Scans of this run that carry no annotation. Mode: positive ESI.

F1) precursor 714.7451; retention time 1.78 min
m/z (Th);RelativeIntensity
660.427;2
426.822;3
410.846;6
394.875;5
358.837;2
342.862;6
326.886;3
296.038;1
290.847;11
274.873;99
258.899;65
242.925;7
206.886;29
190.912;40
174.939;2
122.925;100
115.089;1

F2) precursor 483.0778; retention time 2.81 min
m/z (Th);RelativeIntensity
483.074;100
465.066;19
401.016;8
339.035;60
321.024;54
303.014;24
293.029;23
277.034;34
275.052;7
275.019;44
249.039;18
247.024;15
231.028;7
221.008;55
203.033;10
153.018;17
127.039;21
109.029;55
97.029;7
85.029;14
81.034;36
69.034;13

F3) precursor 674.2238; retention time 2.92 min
m/z (Th);RelativeIntensity
674.222;25
622.159;2
617.168;7
617.069;2
551.426;2
465.116;12
462.998;2
447.107;8
435.104;2
392.089;2
384.145;8
382.434;2
327.087;8
325.071;5
313.071;15
301.071;7
297.077;5
285.076;23
165.055;16
163.039;17
139.039;2
70.066;100

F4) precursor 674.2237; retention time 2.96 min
m/z (Th);RelativeIntensity
674.223;27
617.164;7
465.117;13
447.105;5
389.912;2
384.145;12
327.829;2
327.242;2
327.086;9
325.069;3
313.070;15
303.087;2
301.071;7
297.075;3
285.076;23
210.027;2
165.930;2
165.055;16
163.039;19
139.039;3
70.066;100

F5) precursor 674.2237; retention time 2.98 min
m/z (Th);RelativeIntensity
674.223;18
617.167;6
607.070;2
585.209;2
465.118;6
447.108;8
411.106;2
388.205;2
384.143;19
327.085;12
325.071;3
313.071;11
301.070;6
297.077;4
285.076;16
229.010;2
177.053;2
165.055;11
163.039;16
139.039;4
73.019;2
70.066;100

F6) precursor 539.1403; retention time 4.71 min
m/z (Th);RelativeIntensity
539.148;82
477.172;11
465.067;42
395.098;10
339.035;27
329.085;15
321.024;54
303.013;39
293.029;23
277.071;44
277.034;54
275.018;49
247.025;23
221.008;100
167.034;15
153.018;21
151.039;10
127.039;29
109.029;49
85.029;19
81.034;34
69.034;16

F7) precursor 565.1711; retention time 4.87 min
m/z (Th);RelativeIntensity
565.168;56
443.167;6
413.157;10
323.056;1
317.064;1
252.097;1
235.094;11
234.086;100
233.116;1
233.078;4
232.071;37
215.107;1
211.097;37
209.081;2
193.086;8
167.071;2
165.128;2
153.019;6
127.040;1

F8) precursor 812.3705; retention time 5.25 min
m/z (Th);RelativeIntensity
403.173;1
213.111;1
211.097;31
195.102;2
193.086;13
167.070;100

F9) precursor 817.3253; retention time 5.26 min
m/z (Th);RelativeIntensity
817.326;100
787.315;2
747.544;2
655.277;7
605.224;6
589.226;19
575.209;10
445.183;12
444.178;8
443.169;3
427.174;5
413.157;1
395.131;6
385.148;1
379.137;3
287.056;1
277.034;1
247.094;3
234.086;4
233.079;9
217.085;2
189.052;4

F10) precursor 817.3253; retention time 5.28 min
m/z (Th);RelativeIntensity
817.326;100
747.613;3
605.222;5
589.226;23
575.212;8
445.183;15
444.176;7
395.132;6
303.014;3
247.096;4
237.998;2
234.086;6
233.079;8
221.009;3
189.053;4
167.072;3
131.868;2
109.029;2
106.981;2

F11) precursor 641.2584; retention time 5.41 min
m/z (Th);RelativeIntensity
641.257;100
443.174;4
415.179;3
414.167;16
401.069;10
383.125;7
307.975;3
295.024;13
234.085;4
217.083;4
203.068;9
189.052;13
186.240;3
170.787;3
167.070;6
153.019;10
125.889;3
121.146;3
121.101;3
73.908;3
58.983;3

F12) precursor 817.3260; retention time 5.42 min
m/z (Th);RelativeIntensity
817.325;100
607.234;3
606.230;16
549.128;2
443.167;6
427.174;6
413.157;6
409.147;11
397.148;4
396.141;10
395.133;13
374.954;2
324.378;2
321.019;2
296.011;2
189.052;4
188.110;2
109.029;3
75.928;2

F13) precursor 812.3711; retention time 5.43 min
m/z (Th);RelativeIntensity
403.175;1
213.112;1
211.097;29
195.101;2
193.086;11
181.086;2
167.070;100

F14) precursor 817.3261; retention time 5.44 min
m/z (Th);RelativeIntensity
817.325;100
607.238;3
606.229;16
606.131;1
591.201;1
589.225;1
445.184;2
443.167;6
427.174;7
413.157;5
409.147;11
400.149;2
397.148;3
396.140;11
395.132;12
381.112;1
339.036;1
321.025;1
233.078;1
232.071;1
221.008;1
189.052;3

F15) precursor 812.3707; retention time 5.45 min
m/z (Th);RelativeIntensity
460.313;1
421.190;1
403.175;1
211.097;33
195.102;3
193.086;12
181.086;1
179.069;1
167.070;100

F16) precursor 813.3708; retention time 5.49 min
m/z (Th);RelativeIntensity
211.097;10
195.102;2
193.086;12
181.086;2
179.071;1
167.070;100

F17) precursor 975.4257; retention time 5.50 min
m/z (Th);RelativeIntensity
865.456;2
732.012;2
670.331;3
489.472;2
334.246;3
289.042;2
211.096;17
195.102;4
193.086;12
191.071;3
181.086;2
167.070;100

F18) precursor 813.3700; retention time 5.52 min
m/z (Th);RelativeIntensity
599.290;4
402.952;4
345.760;4
312.041;3
267.219;3
211.097;11
193.086;13
167.070;100
153.019;3
121.877;3

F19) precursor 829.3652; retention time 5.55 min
m/z (Th);RelativeIntensity
211.097;11
195.102;2
193.086;12
181.086;2
167.070;100

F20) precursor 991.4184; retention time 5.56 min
m/z (Th);RelativeIntensity
746.269;4
589.287;2
334.247;2
334.213;4
224.263;2
211.096;19
195.102;2
193.086;12
167.070;100
161.074;2
161.060;2
82.914;2

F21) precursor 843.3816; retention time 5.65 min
m/z (Th);RelativeIntensity
211.097;11
195.102;2
193.086;13
181.086;2
167.070;100
161.060;1
153.018;12

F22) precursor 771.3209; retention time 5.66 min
m/z (Th);RelativeIntensity
771.320;100
675.891;1
561.235;3
560.223;20
545.702;1
443.167;2
427.173;2
413.156;2
377.157;3
370.140;1
363.142;13
350.133;7
349.125;3
295.351;1
263.059;1
189.052;2
153.018;12
87.864;1

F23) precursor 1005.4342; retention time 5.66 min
m/z (Th);RelativeIntensity
211.117;1
211.097;20
195.102;3
193.086;16
181.086;2
167.070;100

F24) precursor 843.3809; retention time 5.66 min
m/z (Th);RelativeIntensity
221.008;1
211.097;11
195.102;2
193.086;14
181.086;2
167.070;100
153.018;20

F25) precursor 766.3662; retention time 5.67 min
m/z (Th);RelativeIntensity
749.756;1
716.955;1
495.317;1
345.794;1
303.123;1
235.097;3
223.098;2
211.097;35
205.087;3
195.101;2
193.086;13
181.086;4
179.070;1
167.070;100
147.079;1
111.141;1

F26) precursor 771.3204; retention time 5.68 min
m/z (Th);RelativeIntensity
771.319;100
664.626;4
650.695;3
561.231;4
560.223;13
363.143;15
349.126;4
153.018;36

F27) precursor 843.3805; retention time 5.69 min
m/z (Th);RelativeIntensity
747.644;1
747.533;1
321.024;3
303.012;2
261.040;1
221.008;6
211.097;10
195.101;2
193.086;14
181.086;3
167.070;100
161.059;1
153.018;70
127.039;3
109.029;2
81.034;2

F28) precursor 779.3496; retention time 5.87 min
m/z (Th);RelativeIntensity
303.122;1
223.097;1
211.096;19
205.086;3
195.101;1
193.086;11
191.070;1
181.086;4
167.070;100

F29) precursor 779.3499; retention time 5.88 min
m/z (Th);RelativeIntensity
321.134;1
235.096;2
223.097;2
211.097;21
207.102;1
205.086;3
195.102;2
193.086;11
181.086;4
179.070;1
167.070;100

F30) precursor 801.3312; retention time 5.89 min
m/z (Th);RelativeIntensity
801.333;100
789.795;7
718.047;7
590.229;8
443.169;9
393.154;7
380.142;10
379.139;9
328.869;7
303.012;7
254.839;6
153.018;10
111.113;6
81.034;6
78.040;6
57.990;6

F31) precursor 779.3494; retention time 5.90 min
m/z (Th);RelativeIntensity
776.158;4
747.685;5
673.884;6
536.755;5
460.806;5
357.345;5
228.749;5
211.097;12
193.086;12
167.070;100
78.012;4
72.054;4

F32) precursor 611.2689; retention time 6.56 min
m/z (Th);RelativeIntensity
611.267;100
537.193;28
369.079;29
356.070;4
355.070;4
303.049;5
226.242;3
220.075;3
172.915;3
171.842;2
96.988;3
90.054;3
51.953;2

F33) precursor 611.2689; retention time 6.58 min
m/z (Th);RelativeIntensity
611.268;100
537.194;24
518.286;9
481.660;9
421.960;7
369.078;32
355.069;8
334.400;6
334.375;11
334.334;17
331.242;8
189.820;6
53.917;5

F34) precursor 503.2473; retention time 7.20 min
m/z (Th);RelativeIntensity
503.246;56
334.371;9
313.163;45
292.234;4
224.750;4
213.073;100
212.075;2
80.078;2

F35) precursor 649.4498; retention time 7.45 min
m/z (Th);RelativeIntensity
649.444;2
499.327;1
455.300;1
374.313;1
369.225;6
339.214;3
334.282;1
299.183;10
283.152;5
269.173;11
253.141;61
251.125;3
223.130;100
207.099;50
193.120;38
177.088;89
131.107;5
59.050;4

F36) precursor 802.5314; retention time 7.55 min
m/z (Th);RelativeIntensity
802.536;10
539.442;7
517.389;51
457.368;100
184.073;8
183.066;10
165.055;13

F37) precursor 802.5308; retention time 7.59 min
m/z (Th);RelativeIntensity
802.536;19
746.412;6
661.279;5
550.603;5
517.389;75
457.368;100
400.001;4
319.298;10
184.074;9
183.065;17
165.055;17
82.930;6
74.971;4

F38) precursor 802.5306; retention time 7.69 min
m/z (Th);RelativeIntensity
802.536;17
572.944;2
517.468;3
517.389;61
457.368;100
439.361;3
337.308;3
319.299;12
243.085;4
184.073;8
183.066;12
165.055;14
147.043;2
123.044;2
121.065;2
107.086;2
95.050;3
91.055;2

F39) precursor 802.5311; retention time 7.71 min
m/z (Th);RelativeIntensity
802.535;13
730.528;2
517.467;2
517.389;64
457.368;100
439.359;5
371.332;2
319.300;11
243.088;3
220.047;1
184.073;2
183.065;14
165.055;15
137.060;2
121.065;3
95.086;2
79.055;1
71.086;3
67.055;1
62.974;1
60.075;1

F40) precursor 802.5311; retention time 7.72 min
m/z (Th);RelativeIntensity
802.534;13
747.624;2
713.109;2
517.390;62
485.704;2
457.368;100
439.355;4
371.334;3
319.299;10
288.264;2
243.086;3
183.065;15
165.055;17
138.138;2
133.135;2
130.114;2
121.065;3
114.837;2
111.117;2
97.102;2
83.903;2
61.992;2

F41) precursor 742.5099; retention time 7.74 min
m/z (Th);RelativeIntensity
601.512;7
517.388;5
457.368;100
384.918;4
345.316;6
266.184;6
265.178;4
184.074;58
174.155;3
157.049;18
139.039;5
136.084;3
135.080;16
121.102;3
109.102;4
95.049;4
86.029;3

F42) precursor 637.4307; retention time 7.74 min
m/z (Th);RelativeIntensity
619.255;93
587.229;20
578.251;2
559.234;100
531.241;2
517.389;15
457.368;53
439.357;4
411.362;1
345.315;3
319.300;7
183.065;9
165.055;11
157.050;6
147.044;2
139.039;3
137.060;2
123.044;2
121.065;2
95.086;2
95.050;3
91.055;2

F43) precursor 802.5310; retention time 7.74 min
m/z (Th);RelativeIntensity
802.531;16
602.149;3
517.390;70
494.713;2
457.368;100
439.356;3
372.814;2
371.329;2
337.310;2
319.300;10
301.294;3
243.087;2
183.065;17
180.163;2
165.054;13
123.118;2
121.065;6
111.117;2
87.982;2

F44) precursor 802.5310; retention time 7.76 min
m/z (Th);RelativeIntensity
802.532;12
780.667;3
748.010;2
517.389;65
457.368;100
440.112;2
439.356;4
437.158;2
383.065;2
319.300;12
290.778;3
185.024;2
183.065;18
165.055;16
147.044;2
137.061;3
121.065;5
60.991;2

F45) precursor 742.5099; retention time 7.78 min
m/z (Th);RelativeIntensity
742.514;15
601.505;7
517.384;3
457.368;100
439.358;4
345.315;10
217.774;3
184.074;49
157.049;20
139.039;10
119.015;2
107.072;3
95.086;3
95.050;3
81.071;3
67.055;4

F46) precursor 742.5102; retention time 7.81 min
m/z (Th);RelativeIntensity
742.516;14
668.185;3
660.418;4
601.508;12
457.367;100
402.798;4
345.315;9
184.074;57
157.050;21
139.039;8
100.967;3
95.086;3
95.050;4
83.086;3
81.071;5
71.086;3
67.055;4
51.936;3

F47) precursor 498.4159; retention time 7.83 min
m/z (Th);RelativeIntensity
475.400;32
457.389;2
414.322;1
407.301;3
391.306;20
389.292;1
262.129;2
246.135;1
239.113;36
223.118;15
221.103;6
194.030;5
178.035;2
171.014;100
155.019;18
153.003;17
137.008;3

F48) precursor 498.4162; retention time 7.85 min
m/z (Th);RelativeIntensity
475.400;31
457.389;3
414.321;1
407.301;3
391.306;20
389.291;1
262.129;2
246.134;2
239.113;35
223.118;14
221.102;6
194.030;4
178.035;1
171.014;100
155.019;18
153.003;18
137.009;2

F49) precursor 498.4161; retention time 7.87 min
m/z (Th);RelativeIntensity
475.400;33
457.389;3
414.324;1
407.301;3
391.306;21
389.291;1
262.129;2
246.134;2
239.113;36
223.118;15
221.102;7
194.030;5
178.036;1
171.014;100
155.019;18
153.003;18
137.008;3

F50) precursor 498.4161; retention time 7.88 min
m/z (Th);RelativeIntensity
475.400;32
457.389;2
414.322;2
407.301;3
391.306;20
389.290;1
262.130;2
246.135;1
239.113;37
223.118;15
221.102;6
194.030;4
178.035;1
171.014;100
155.019;18
153.004;18
137.009;3

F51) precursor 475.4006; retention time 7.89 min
m/z (Th);RelativeIntensity
475.402;52
457.393;5
434.301;3
414.321;3
391.306;25
363.174;3
334.246;4
281.001;3
239.113;35
223.118;16
221.103;7
194.030;4
171.014;100
155.019;17
153.003;19
139.039;29
135.117;3
114.960;3
95.049;7
93.034;4
83.086;3
81.071;3

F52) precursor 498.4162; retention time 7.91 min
m/z (Th);RelativeIntensity
475.400;31
457.388;2
414.323;1
407.301;3
391.306;20
389.290;1
262.129;2
246.134;2
239.113;35
223.118;14
221.103;6
194.030;5
178.035;2
171.014;100
155.019;20
153.004;18
137.009;3

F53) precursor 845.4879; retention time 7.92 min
m/z (Th);RelativeIntensity
845.486;100
771.415;14
697.336;2
676.784;1
543.279;20
519.286;1
503.918;1
469.204;5
415.350;1
325.200;4
241.038;1
224.826;1
207.099;1
134.927;1
69.046;1

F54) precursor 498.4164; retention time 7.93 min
m/z (Th);RelativeIntensity
475.400;32
457.389;3
414.321;1
407.301;2
391.306;20
389.288;1
262.129;2
246.134;2
239.113;36
223.118;14
221.103;7
194.030;5
178.035;1
171.014;100
155.019;18
153.004;18
137.009;3

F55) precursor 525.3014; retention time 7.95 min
m/z (Th);RelativeIntensity
525.300;100
513.506;1
493.276;18
465.278;3
433.253;8
421.255;7
407.202;23
379.204;3
347.181;25
347.142;2
261.107;3
221.051;1
88.011;1
71.090;1
62.886;1

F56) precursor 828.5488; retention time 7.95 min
m/z (Th);RelativeIntensity
543.405;67
504.349;4
483.383;100
465.372;5
345.316;15
306.899;3
289.814;3
243.087;5
184.073;7
183.066;14
165.054;17
137.060;3
121.065;4
109.102;3
95.086;4
77.930;2
75.959;3

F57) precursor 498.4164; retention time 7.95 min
m/z (Th);RelativeIntensity
475.400;34
457.389;3
414.323;1
407.301;3
391.306;21
389.291;1
262.129;2
246.134;2
239.113;36
223.118;15
221.102;7
194.030;5
178.035;1
171.014;100
155.019;18
153.003;18
137.008;3

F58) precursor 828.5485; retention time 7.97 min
m/z (Th);RelativeIntensity
708.421;2
543.405;64
483.384;100
465.369;5
434.036;2
345.315;13
243.088;3
184.074;4
183.066;17
165.055;14
147.823;2
147.045;2
132.952;2
121.065;4
115.108;2
95.086;3
69.046;3

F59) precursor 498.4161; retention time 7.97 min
m/z (Th);RelativeIntensity
475.400;29
457.389;2
414.323;1
407.301;3
391.306;20
389.291;2
262.129;2
246.134;2
239.113;33
223.118;13
221.102;7
194.030;5
178.035;2
171.014;100
155.019;18
153.003;17
137.009;3

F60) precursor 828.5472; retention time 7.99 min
m/z (Th);RelativeIntensity
828.555;11
686.681;2
543.489;3
543.405;62
483.384;100
465.373;3
361.995;2
345.316;11
323.913;2
243.086;3
218.000;2
184.072;3
183.065;12
165.055;13
160.846;1
147.044;2
137.059;3
121.065;4
97.029;2
81.071;3
69.071;2
69.046;2

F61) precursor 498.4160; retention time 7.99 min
m/z (Th);RelativeIntensity
475.400;30
457.389;3
414.322;1
407.301;3
391.306;20
389.290;1
262.129;2
246.134;2
239.113;35
223.118;14
221.102;7
194.030;5
178.035;1
171.014;100
155.019;19
153.004;18
137.008;3

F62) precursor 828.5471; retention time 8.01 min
m/z (Th);RelativeIntensity
761.585;2
543.488;2
543.405;54
483.384;100
465.375;5
345.315;14
243.087;4
184.074;7
183.066;13
165.055;17
147.044;3
137.060;3
131.086;3
121.065;4
120.992;2
105.966;1
95.086;2
81.071;2
79.055;2

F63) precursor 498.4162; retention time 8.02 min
m/z (Th);RelativeIntensity
475.400;34
457.389;2
414.324;2
407.301;3
391.306;21
389.290;1
262.129;2
246.134;2
239.113;38
223.118;15
221.102;7
194.030;5
178.036;1
171.014;100
155.019;19
153.004;17
137.009;3

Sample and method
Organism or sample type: Carpinus betulus
Mass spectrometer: Orbitrap Fusion
Setting: botanical garden, adult live plants
Material: leaf
Title: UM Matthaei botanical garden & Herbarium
